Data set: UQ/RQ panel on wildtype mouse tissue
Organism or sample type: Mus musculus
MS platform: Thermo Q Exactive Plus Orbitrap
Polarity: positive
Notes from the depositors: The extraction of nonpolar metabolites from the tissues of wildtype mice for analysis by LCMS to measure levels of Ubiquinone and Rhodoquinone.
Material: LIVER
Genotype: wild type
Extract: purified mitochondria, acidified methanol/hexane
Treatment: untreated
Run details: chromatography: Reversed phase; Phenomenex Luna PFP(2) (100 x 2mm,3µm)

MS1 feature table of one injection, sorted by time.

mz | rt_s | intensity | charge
669.422 | 256 | 2.3e4 | -
791.525 | 256 | 6.8e4 | -
601.476 | 256 | 5.2e4 | -
673.535 | 256 | 5.1e4 | -
663.013 | 256 | 4.6e4 | -
813.622 | 256 | 4.3e4 | -
729.555 | 256 | 3.7e4 | -
852.124 | 256 | 3.4e4 | 2
710.593 | 256 | 3.1e4 | -
761.576 | 256 | 2.7e4 | -
754.607 | 256 | 2.3e4 | -
840.662 | 257 | 4.3e4 | -
881.135 | 257 | 2.4e4 | -
653.569 | 257 | 2.2e4 | -
684.549 | 258 | 7.3e4 | -
893.713 | 258 | 6.1e4 | -
717.558 | 258 | 5.1e4 | -
692.033 | 258 | 4.9e4 | -
652.557 | 258 | 4.8e4 | -
617.486 | 258 | 3.5e4 | -
931.678 | 258 | 2.8e4 | -
839.667 | 258 | 2.2e4 | -
701.543 | 258 | 5.0e4 | -
643.421 | 258 | 4.8e4 | -
867.698 | 258 | 4.6e4 | -
706.504 | 258 | 3.9e4 | -
755.558 | 258 | 3.7e4 | -
802.595 | 258 | 3.4e4 | -
714.542 | 258 | 3.4e4 | -
939.728 | 258 | 3.2e4 | -
797.637 | 258 | 3.1e4 | -
831.637 | 258 | 3.0e4 | -
870.700 | 258 | 2.7e4 | -
992.729 | 258 | 2.2e4 | 1
782.668 | 259 | 8.1e4 | -
638.563 | 259 | 7.1e4 | 1
643.525 | 259 | 5.6e4 | -
732.551 | 259 | 5.5e4 | -
694.601 | 259 | 5.5e4 | -
909.695 | 259 | 5.3e4 | 1
639.461 | 259 | 5.1e4 | -
689.525 | 259 | 4.4e4 | -
738.645 | 259 | 4.2e4 | -
796.647 | 259 | 4.0e4 | -
838.623 | 259 | 3.8e4 | -
799.604 | 259 | 3.8e4 | -
680.582 | 259 | 3.8e4 | -
618.483 | 259 | 3.7e4 | -
884.686 | 259 | 3.7e4 | -
940.740 | 259 | 3.5e4 | -
883.683 | 259 | 3.4e4 | -
843.628 | 259 | 3.4e4 | -
956.732 | 259 | 3.2e4 | -
696.601 | 259 | 3.1e4 | -
827.639 | 259 | 3.1e4 | -
636.551 | 259 | 3.1e4 | -
826.666 | 259 | 2.9e4 | -
754.644 | 259 | 2.8e4 | -
862.606 | 259 | 2.8e4 | -
989.692 | 259 | 2.7e4 | -
888.638 | 259 | 2.7e4 | -
627.500 | 259 | 2.6e4 | -
900.659 | 259 | 2.5e4 | -
980.740 | 259 | 2.2e4 | -
902.648 | 259 | 2.1e4 | -
974.728 | 259 | 2.0e4 | -
621.431 | 259 | 6.5e4 | -
721.055 | 259 | 5.9e4 | -
868.690 | 259 | 5.6e4 | -
700.554 | 259 | 4.6e4 | -
670.524 | 259 | 4.5e4 | -
704.521 | 259 | 4.3e4 | -
606.458 | 259 | 4.1e4 | -
613.612 | 259 | 4.0e4 | -
892.691 | 259 | 3.8e4 | -
764.640 | 259 | 3.7e4 | -
649.437 | 259 | 3.1e4 | -
946.732 | 259 | 3.1e4 | -
842.638 | 259 | 2.9e4 | -
818.585 | 259 | 2.6e4 | -
887.680 | 259 | 2.6e4 | -
821.626 | 259 | 2.6e4 | -
622.445 | 259 | 2.3e4 | -
959.707 | 259 | 2.2e4 | 1
975.730 | 259 | 2.1e4 | -
619.509 | 259 | 2.0e4 | -
830.649 | 260 | 5.9e4 | 1
846.629 | 260 | 3.6e4 | 1
908.696 | 260 | 3.5e4 | -
630.501 | 260 | 3.5e4 | -
873.632 | 260 | 3.0e4 | 1
660.515 | 260 | 2.8e4 | -
930.672 | 260 | 2.0e4 | -
834.699 | 260 | 1.9e4 | -
751.061 | 260 | 1.8e4 | 1
808.658 | 261 | 5.8e4 | -
801.608 | 261 | 3.9e4 | -
761.569 | 261 | 3.6e4 | -
642.213 | 261 | 3.2e4 | -
988.681 | 261 | 2.6e4 | -
723.038 | 261 | 1.9e4 | -
614.624 | 261 | 6.8e4 | -
634.446 | 261 | 6.5e4 | -
814.617 | 261 | 6.1e4 | -
767.511 | 261 | 5.5e4 | -
611.348 | 261 | 5.1e4 | -
779.094 | 261 | 5.0e4 | -
756.613 | 261 | 4.9e4 | -
746.566 | 261 | 4.3e4 | -
604.439 | 261 | 3.7e4 | -
674.533 | 261 | 3.3e4 | -
913.730 | 261 | 3.3e4 | -
939.744 | 261 | 3.1e4 | -
730.422 | 261 | 3.1e4 | 1
969.721 | 261 | 2.8e4 | -
630.620 | 261 | 2.4e4 | -
856.679 | 261 | 2.4e4 | -
851.688 | 261 | 2.4e4 | -
894.713 | 262 | 6.4e4 | -
904.626 | 262 | 5.5e4 | 1
824.661 | 262 | 5.4e4 | -
922.727 | 262 | 5.2e4 | -
819.559 | 262 | 5.0e4 | -
771.596 | 262 | 4.9e4 | -
655.496 | 262 | 4.6e4 | -
675.529 | 262 | 3.1e4 | -
621.536 | 262 | 2.6e4 | -
790.562 | 262 | 2.6e4 | -
907.687 | 263 | 3.9e4 | -
715.569 | 263 | 3.3e4 | -
848.646 | 263 | 3.2e4 | -
699.042 | 263 | 1.8e4 | -
622.553 | 263 | 5.0e4 | 1
604.535 | 263 | 5.0e4 | -
775.576 | 263 | 4.4e4 | -
631.483 | 263 | 4.0e4 | -
668.528 | 263 | 3.3e4 | -
710.616 | 263 | 2.8e4 | -
932.676 | 263 | 2.4e4 | -
866.154 | 263 | 2.2e4 | -
738.638 | 264 | 4.8e4 | -
652.566 | 264 | 4.7e4 | 1
696.609 | 264 | 4.3e4 | -
742.579 | 264 | 4.2e4 | -
846.608 | 264 | 3.8e4 | -
635.457 | 264 | 3.6e4 | -
813.635 | 264 | 3.5e4 | -
926.755 | 264 | 2.9e4 | -
872.620 | 264 | 2.4e4 | -
656.525 | 264 | 6.4e4 | -
688.512 | 264 | 5.8e4 | -
796.676 | 264 | 5.7e4 | -
894.175 | 264 | 5.4e4 | 1
814.637 | 264 | 4.6e4 | -
636.565 | 264 | 4.4e4 | -
911.716 | 264 | 4.4e4 | -
698.555 | 264 | 3.4e4 | -
831.641 | 264 | 3.0e4 | -
805.581 | 264 | 2.9e4 | -
853.696 | 264 | 2.9e4 | -
620.528 | 264 | 2.6e4 | -
740.643 | 264 | 2.5e4 | -
633.415 | 264 | 2.5e4 | -
817.599 | 264 | 2.5e4 | -
914.730 | 264 | 2.2e4 | -
658.522 | 265 | 6.8e4 | -
801.596 | 265 | 5.2e4 | -
818.671 | 265 | 3.3e4 | -
984.755 | 265 | 2.0e4 | -
965.725 | 265 | 1.9e4 | -
807.559 | 266 | 7.0e4 | -
886.620 | 266 | 6.6e4 | -
922.712 | 266 | 6.4e4 | -
882.721 | 266 | 4.4e4 | -
861.616 | 266 | 4.1e4 | -
866.710 | 266 | 4.0e4 | -
937.734 | 266 | 3.8e4 | -
692.598 | 266 | 3.3e4 | -
957.749 | 266 | 3.2e4 | -
695.605 | 266 | 2.9e4 | -
889.659 | 266 | 2.8e4 | -
851.716 | 266 | 2.4e4 | -
823.677 | 266 | 2.3e4 | -
954.737 | 266 | 2.2e4 | -
903.704 | 266 | 2.1e4 | -
753.511 | 266 | 2.1e4 | -
737.487 | 266 | 2.0e4 | -
711.447 | 266 | 6.9e4 | -
650.506 | 266 | 4.7e4 | -
978.765 | 266 | 3.4e4 | -
923.195 | 266 | 2.9e4 | -
754.508 | 267 | 5.8e4 | -
728.470 | 267 | 4.4e4 | -
676.529 | 267 | 3.4e4 | 2
983.725 | 267 | 2.4e4 | -
971.769 | 267 | 3.9e4 | -
915.694 | 267 | 3.7e4 | -
704.602 | 267 | 3.0e4 | -
848.633 | 268 | 6.9e4 | -
638.585 | 268 | 5.6e4 | 1
838.704 | 268 | 5.5e4 | -
736.654 | 268 | 5.4e4 | -
678.596 | 269 | 4.9e4 | 1
706.620 | 269 | 3.3e4 | -
723.629 | 269 | 2.8e4 | -
665.602 | 269 | 2.7e4 | -
874.620 | 269 | 8.0e4 | 1
620.534 | 269 | 7.5e4 | -
716.543 | 269 | 7.1e4 | -
637.482 | 269 | 7.0e4 | -
752.657 | 269 | 6.1e4 | -
640.386 | 269 | 4.5e4 | -
724.638 | 269 | 4.2e4 | -
754.662 | 269 | 3.8e4 | -
709.640 | 269 | 2.8e4 | -
992.760 | 269 | 2.6e4 | -
629.556 | 270 | 7.7e4 | -
793.558 | 270 | 4.3e4 | -
950.767 | 270 | 3.8e4 | -
655.580 | 270 | 3.7e4 | -
820.601 | 270 | 3.6e4 | -
851.740 | 270 | 3.1e4 | -
704.519 | 270 | 1.9e4 | -
822.603 | 271 | 8.3e4 | -
847.617 | 271 | 6.5e4 | -
859.685 | 271 | 5.9e4 | -
743.432 | 271 | 5.6e4 | -
762.521 | 271 | 5.1e4 | -
971.740 | 271 | 4.7e4 | -
873.645 | 271 | 4.3e4 | -
734.548 | 271 | 4.0e4 | -
637.391 | 271 | 3.9e4 | -
675.510 | 271 | 2.7e4 | -
885.691 | 271 | 8.2e4 | -
750.504 | 271 | 8.0e4 | 1
630.618 | 271 | 7.2e4 | -
883.681 | 271 | 6.8e4 | -
805.606 | 271 | 6.6e4 | -
933.690 | 271 | 6.6e4 | -
967.714 | 271 | 6.3e4 | -
954.792 | 271 | 6.2e4 | -
912.720 | 271 | 6.2e4 | -
713.460 | 271 | 6.0e4 | -
879.763 | 271 | 6.0e4 | -
951.719 | 271 | 5.9e4 | -
827.631 | 271 | 5.7e4 | -
968.737 | 271 | 5.3e4 | -
965.711 | 271 | 5.3e4 | -
972.748 | 271 | 5.0e4 | -
973.737 | 271 | 4.6e4 | -
903.591 | 271 | 4.5e4 | -
991.714 | 271 | 4.2e4 | -
880.751 | 271 | 4.2e4 | -
693.534 | 271 | 4.2e4 | -
901.688 | 271 | 4.0e4 | -
990.733 | 271 | 3.9e4 | -
761.587 | 272 | 8.2e4 | -
942.716 | 272 | 7.8e4 | -
843.673 | 272 | 6.9e4 | -
974.744 | 272 | 6.2e4 | 1
781.549 | 272 | 5.8e4 | -
740.623 | 272 | 5.7e4 | -
884.698 | 272 | 4.8e4 | -
817.463 | 272 | 4.6e4 | 1
790.544 | 272 | 4.5e4 | -
907.658 | 272 | 3.8e4 | -
988.744 | 272 | 3.2e4 | -
998.793 | 272 | 2.6e4 | -
669.425 | 272 | 2.3e4 | -
999.754 | 272 | 1.8e4 | -
695.566 | 272 | 7.5e4 | -
962.788 | 272 | 6.4e4 | -
823.593 | 272 | 6.4e4 | -
884.683 | 272 | 6.2e4 | -
886.672 | 272 | 6.0e4 | 1
912.734 | 272 | 6.0e4 | -
958.733 | 272 | 6.0e4 | -
726.595 | 272 | 5.8e4 | -
775.581 | 272 | 5.8e4 | -
872.762 | 272 | 5.7e4 | -
875.784 | 272 | 5.6e4 | -
853.739 | 272 | 5.5e4 | -
850.625 | 272 | 5.4e4 | -
848.768 | 272 | 5.3e4 | -
908.716 | 272 | 5.2e4 | -
970.755 | 272 | 4.7e4 | -
980.782 | 272 | 4.2e4 | -
930.699 | 272 | 4.0e4 | -
875.616 | 272 | 3.9e4 | -
996.792 | 272 | 3.8e4 | -
877.795 | 272 | 3.8e4 | -
992.741 | 272 | 3.4e4 | -
653.549 | 272 | 3.4e4 | -
795.683 | 272 | 3.3e4 | -
704.625 | 272 | 2.6e4 | -
748.541 | 272 | 2.3e4 | -
850.776 | 272 | 2.2e4 | -
718.542 | 273 | 7.8e4 | -
934.715 | 273 | 7.7e4 | 1
952.769 | 273 | 7.4e4 | -
849.601 | 273 | 7.2e4 | -
750.657 | 273 | 7.1e4 | 1
752.679 | 273 | 7.0e4 | -
708.635 | 273 | 6.9e4 | -
840.659 | 273 | 6.4e4 | -
656.564 | 273 | 6.0e4 | -
664.608 | 273 | 5.8e4 | -
727.597 | 273 | 5.4e4 | -
825.642 | 273 | 5.3e4 | -
765.530 | 273 | 4.9e4 | -
682.621 | 273 | 4.5e4 | -
994.766 | 273 | 4.2e4 | -
671.575 | 273 | 3.5e4 | -
651.617 | 273 | 3.2e4 | -
739.649 | 273 | 2.9e4 | -
782.680 | 273 | 2.8e4 | -
677.600 | 273 | 2.2e4 | -
892.721 | 274 | 7.0e4 | -
628.503 | 274 | 6.6e4 | -
797.627 | 274 | 6.1e4 | -
866.711 | 274 | 6.1e4 | -
663.583 | 274 | 5.6e4 | -
655.477 | 274 | 4.8e4 | -
625.598 | 274 | 4.3e4 | -
614.638 | 274 | 4.0e4 | -
753.665 | 274 | 3.6e4 | -
809.703 | 274 | 3.5e4 | -
612.620 | 274 | 6.8e4 | -
722.653 | 274 | 5.5e4 | 1
755.626 | 274 | 5.1e4 | -
752.519 | 274 | 5.1e4 | -
707.640 | 274 | 4.1e4 | -
956.848 | 274 | 3.6e4 | -
723.495 | 274 | 3.6e4 | -
606.557 | 274 | 3.2e4 | -
638.431 | 274 | 2.4e4 | -
748.671 | 274 | 2.0e4 | -
764.675 | 275 | 6.8e4 | 1
821.679 | 275 | 6.7e4 | -
661.443 | 275 | 4.1e4 | -
732.638 | 275 | 3.5e4 | -
622.409 | 275 | 3.2e4 | -
723.476 | 275 | 3.1e4 | -
674.608 | 275 | 2.9e4 | -
792.567 | 275 | 5.7e4 | -
669.438 | 275 | 5.3e4 | -
631.568 | 275 | 5.3e4 | -
735.531 | 275 | 3.6e4 | -
639.588 | 275 | 3.6e4 | -
746.548 | 275 | 3.5e4 | -
878.752 | 275 | 3.5e4 | -
977.785 | 275 | 3.4e4 | -
783.675 | 275 | 2.6e4 | -
641.573 | 276 | 5.2e4 | -
844.624 | 276 | 4.3e4 | -
668.615 | 276 | 3.4e4 | -
790.680 | 276 | 2.7e4 | -
799.677 | 277 | 6.4e4 | -
923.729 | 277 | 5.5e4 | -
614.626 | 277 | 5.0e4 | -
929.718 | 277 | 3.8e4 | -
608.501 | 277 | 3.6e4 | 1
702.546 | 277 | 3.1e4 | -
699.599 | 277 | 2.6e4 | -
822.708 | 277 | 7.9e4 | 1
720.640 | 277 | 6.9e4 | -
614.548 | 277 | 6.0e4 | -
638.593 | 277 | 5.6e4 | -
734.545 | 277 | 5.1e4 | -
955.727 | 277 | 4.4e4 | -
886.697 | 277 | 3.5e4 | -
904.713 | 277 | 3.4e4 | -
949.693 | 277 | 3.0e4 | -
669.542 | 277 | 2.2e4 | -
657.480 | 278 | 8.2e4 | -
863.614 | 278 | 7.7e4 | -
944.743 | 278 | 6.8e4 | -
658.494 | 278 | 5.8e4 | -
634.981 | 278 | 5.6e4 | 1
621.974 | 278 | 5.6e4 | 1
745.554 | 278 | 4.4e4 | -
931.237 | 278 | 4.2e4 | -
898.747 | 278 | 4.1e4 | -
716.548 | 278 | 3.3e4 | -
620.531 | 278 | 2.8e4 | -
847.609 | 278 | 2.8e4 | -
632.632 | 278 | 2.1e4 | -
720.524 | 279 | 7.6e4 | -
880.765 | 279 | 5.2e4 | -
809.561 | 279 | 2.3e4 | -
747.561 | 279 | 7.2e4 | -
913.719 | 279 | 6.9e4 | -
826.642 | 279 | 6.8e4 | 1
911.706 | 279 | 6.5e4 | -
742.630 | 279 | 5.9e4 | -
743.616 | 279 | 5.6e4 | -
941.706 | 279 | 5.6e4 | -
630.560 | 279 | 5.5e4 | -
946.745 | 279 | 5.3e4 | -
910.710 | 279 | 5.0e4 | -
